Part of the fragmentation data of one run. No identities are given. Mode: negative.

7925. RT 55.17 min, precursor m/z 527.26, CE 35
263.14  100
264.15  71
408.28  32
484.22  27
482.10  21
511.32  17
485.36  13
301.05  13
510.25  12
505.69  11
354.13  11
366.60  10
220.29  8
483.31  8
488.78  8
313.14  6
430.40  6
444.10  5
330.39  5
329.54  5
321.93  5
428.63  4
401.22  4
376.08  4
441.21  4
432.66  3
426.20  3

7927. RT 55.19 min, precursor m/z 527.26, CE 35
263.19  100
507.14  11
483.21  7
431.35  7
482.34  6
204.15  6
395.35  5
219.24  5
497.52  5
329.31  5
496.58  4
365.10  4
477.70  4
481.32  4
281.28  4
468.22  3

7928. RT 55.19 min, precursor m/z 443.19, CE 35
263.16  100
264.19  59
179.02  37
339.79  7
142.99  7
265.20  7
425.42  6
427.46  6
300.05  5
400.24  4
160.88  4
399.49  4
426.31  4
179.98  4
312.13  3
355.25  3
384.25  3
397.27  3

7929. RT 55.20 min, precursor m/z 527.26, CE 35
264.22  100
263.13  80
510.28  70
484.39  39
511.23  22
379.99  17
508.20  15
438.11  15
330.25  13
483.59  11
446.45  11
429.52  11
329.10  10
452.42  10
514.26  9
416.69  9
482.37  8
283.28  7
350.14  6
492.38  6
440.58  5
352.35  5
348.48  5
363.96  5
509.14  4
369.19  4
153.91  4
498.52  4
494.42  4
480.59  4
468.63  4

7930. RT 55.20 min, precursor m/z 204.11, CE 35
188.04  100
189.10  47
186.15  7

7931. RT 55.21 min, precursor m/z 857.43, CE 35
811.32  100

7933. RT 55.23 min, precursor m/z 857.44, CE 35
811.26  100

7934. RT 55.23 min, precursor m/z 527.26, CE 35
264.09  100
263.07  83
484.07  42
440.48  30
510.15  26
313.36  21
482.11  16
283.14  15
373.14  15
508.06  15
439.73  13
479.31  12
511.32  11
203.28  11
483.24  11
433.24  10
408.26  10
329.21  9
465.78  9
244.02  8
376.34  8
486.23  7
492.69  7
219.32  7
152.90  7
310.83  7
305.16  7
391.67  7
347.85  6
438.45  6
328.30  6
351.52  6
469.18  5
429.06  5
219.93  4
205.30  4

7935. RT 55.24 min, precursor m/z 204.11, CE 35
188.06  100
189.11  46
160.93  5
186.16  5
147.10  4

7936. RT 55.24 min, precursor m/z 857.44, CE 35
811.32  100
812.32  30

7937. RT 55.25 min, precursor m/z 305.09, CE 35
287.15  100
286.17  25
143.02  21
243.25  15
161.01  14
215.05  13
261.22  13
269.26  9
244.97  8
112.86  8
178.91  7
258.32  7
166.93  6
125.03  6
259.28  6
257.25  5
187.25  5
285.23  5
277.22  4
203.05  4
260.27  4
126.84  4
274.93  4
233.08  3
227.09  3
201.06  3
185.04  3

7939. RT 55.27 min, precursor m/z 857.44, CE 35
811.29  100
487.56  4

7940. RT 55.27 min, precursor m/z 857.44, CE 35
811.28  100
812.40  76

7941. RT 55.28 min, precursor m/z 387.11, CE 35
341.17  100
369.30  53
343.21  25
368.29  14
351.34  8
315.22  7
371.41  7
331.15  6
285.21  6
353.41  5
187.22  5
322.89  4
287.48  4
233.15  4
289.10  3
357.20  3

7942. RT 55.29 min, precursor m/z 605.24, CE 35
341.09  100
586.46  67
562.34  56
561.09  51
587.46  35
485.14  24
323.16  20
545.30  20
379.30  17
442.74  15
262.78  14
385.20  13
525.32  13
519.27  12
605.38  11
478.44  10
445.05  8
509.33  8
472.79  7
250.86  6
400.15  6
217.01  6
389.20  6
542.29  6
457.95  6
453.26  6
263.47  6
381.26  5
591.10  5
281.16  5
285.47  5
515.02  4
392.49  4
503.19  4
424.82  4
219.53  4

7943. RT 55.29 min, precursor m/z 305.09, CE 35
287.20  100
286.25  56
143.00  32
261.26  20
161.05  20
215.05  18
124.97  14
197.14  14
245.18  13
268.06  12
227.19  10
269.33  9
178.98  9
113.02  8
100.96  8
277.10  8
258.38  7
96.89  7
238.35  7
231.05  6
260.62  6
275.11  6
259.40  6
243.17  6
127.05  6
185.08  5
217.18  5
204.22  5
285.29  4
203.05  4
158.93  4
218.21  4
257.17  4
167.08  4
169.02  4
114.98  4

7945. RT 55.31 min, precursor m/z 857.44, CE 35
811.31  100
812.35  46

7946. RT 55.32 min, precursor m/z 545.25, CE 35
439.31  100
501.37  89
483.35  40
473.26  18
457.40  14
500.53  9
455.16  6
407.32  6
527.24  5
499.08  4
289.16  4

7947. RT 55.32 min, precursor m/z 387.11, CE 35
341.16  100
369.16  36
343.05  14
351.24  7
291.35  6
329.06  4
298.63  4
179.07  4
263.13  4
287.11  3
327.09  3

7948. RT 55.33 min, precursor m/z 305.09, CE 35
287.21  100
142.96  42
286.19  38
275.16  24
124.98  15
161.05  15
269.22  14
261.21  12
113.06  11
214.94  11
258.35  11
227.09  10
245.06  9
179.04  9
197.07  7
208.98  7
203.14  7
277.00  7
243.19  7
257.00  6
233.11  6
117.13  6
284.86  5
126.96  5
263.28  4
186.98  4
204.16  4
173.10  4
179.96  4
290.22  4
225.26  3
88.91  3
185.10  3
270.15  3
260.10  3

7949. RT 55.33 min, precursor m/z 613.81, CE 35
569.47  100
595.57  76
517.11  57
433.48  50
566.95  49
451.24  43
596.31  41
538.98  37
239.22  36
577.27  36
349.27  34
518.27  32
570.42  32
597.35  30
187.24  28
552.44  27
283.25  26
452.40  26
551.14  25
598.42  25
478.30  23
455.92  23
293.30  22
244.14  21
567.78  20
329.20  19
554.59  19
241.20  18
549.25  18
496.06  17
393.17  16
309.08  15
541.40  15
447.21  15
259.27  13
348.45  13

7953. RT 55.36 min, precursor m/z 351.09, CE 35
305.11  100
333.24  14
323.14  10
315.26  8
173.04  7

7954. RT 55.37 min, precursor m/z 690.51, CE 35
427.21  100
538.50  64
618.40  54
511.08  53
666.42  49
590.55  48
425.59  43
594.68  39
528.45  39
661.13  38
430.10  37
435.47  32
681.29  31
610.24  28
593.48  27
612.94  27
490.15  27
503.36  25
673.37  24
531.46  20
385.21  20
600.23  19
570.44  19
370.97  16
634.73  15
671.87  14
603.35  13
421.94  13
504.30  13
383.94  12
644.37  12
646.60  12
513.09  11
548.23  11
652.34  10
287.19  10

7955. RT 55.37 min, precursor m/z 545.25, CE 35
501.40  100
439.46  79
483.41  24
473.46  20
457.48  16
365.28  11
527.23  9
407.28  6
289.25  5
500.32  3

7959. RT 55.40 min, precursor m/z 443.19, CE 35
263.18  100
179.00  26
425.00  7
399.23  4
397.24  4

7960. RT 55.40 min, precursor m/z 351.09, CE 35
305.13  100
333.31  17
323.20  12
315.17  8
307.19  8
172.88  5
297.35  4
287.14  3

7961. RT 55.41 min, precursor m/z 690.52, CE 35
528.19  100
646.41  64
643.31  42
406.82  40
506.21  35
673.77  35
310.26  34
672.90  32
576.34  28
672.28  27
643.96  26
602.71  26
598.02  25
594.34  22
323.14  21
434.04  19
588.03  19
614.38  17
465.20  15
654.42  15
223.12  13
425.23  12
586.05  12
648.41  11
633.29  10
271.21  10
606.41  9
629.29  8
627.33  8
342.32  8
675.45  7
267.32  7
427.39  7
363.30  6
282.09  5
662.21  5

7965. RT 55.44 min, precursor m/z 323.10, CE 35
160.96  100
233.03  91
305.12  54
142.93  31
112.97  29
100.96  21
203.06  19
178.99  14
221.06  14
235.14  11
277.07  9
279.21  9
275.10  8
293.16  7
130.90  6
124.97  6
197.08  5
263.08  5
118.91  5
128.96  4
215.03  4
291.19  4
245.11  3
167.12  3

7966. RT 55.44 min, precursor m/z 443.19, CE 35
263.13  100
178.98  18
425.19  6
347.24  3

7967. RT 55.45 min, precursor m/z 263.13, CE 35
220.19  100
219.15  95
202.16  32
201.15  30
204.12  28
205.12  24
246.14  14
245.09  10
153.00  7
152.05  7

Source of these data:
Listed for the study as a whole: food metagenome, blank sample
Mass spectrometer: LTQ-FT (Thermo Fisher Scientific)
This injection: organism: food metagenome; food: Honey
Project: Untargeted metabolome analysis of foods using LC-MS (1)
